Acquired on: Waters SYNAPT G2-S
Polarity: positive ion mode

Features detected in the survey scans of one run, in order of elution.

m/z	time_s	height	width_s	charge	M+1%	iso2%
341.240	659	6.2e2	23	-	-	-
195.137	659	4.3e2	18	-	-	-
309.208	662	1.6e3	16	-	-	-
269.233	662	1.2e3	61	-	-	-
436.185	662	1.1e3	62	-	-	-
250.200	662	9.3e2	23	-	-	-
296.254	662	9.2e2	18	-	-	-
301.200	662	7.9e2	23	-	-	-
268.122	662	7.1e2	20	-	-	-
449.198	662	7.0e2	50	-	-	-
111.125	662	6.9e2	18	-	-	-
507.117	662	6.3e2	14	-	-	-
428.136	662	5.7e2	20	-	-	-
365.234	662	4.6e2	16	-	-	-
268.119	664	7.7e2	29	-	-	-
303.218	664	7.6e2	23	-	-	-
294.237	664	7.3e2	109	-	-	-
191.158	664	6.9e2	16	-	-	-
395.240	667	1.6e3	16	-	-	-
77.044	667	1.3e3	16	-	-	-
491.151	667	1.1e3	14	-	-	-
357.308	667	9.8e2	14	-	-	-
347.325	667	7.3e2	10	-	-	-
193.117	667	6.9e2	16	-	-	-
287.223	667	6.6e2	23	-	-	-
339.243	667	6.3e2	18	-	-	-
137.106	667	5.5e2	29	-	-	-
277.204	667	4.5e2	10	-	-	-
185.169	669	1.0e3	25	-	-	-
113.068	669	8.7e2	74	-	-	-
286.333	669	7.9e2	43	-	-	-
336.229	669	7.3e2	87	-	-	-
165.082	669	7.3e2	33	-	-	-
323.192	669	7.3e2	20	-	-	-
257.105	669	7.2e2	74	-	-	-
379.255	669	6.2e2	14	-	-	-
243.195	669	4.9e2	18	-	-	-
69.075	669	4.6e2	29	-	-	-
233.208	671	1.3e3	10	-	-	-
187.204	671	1.2e3	16	-	-	-
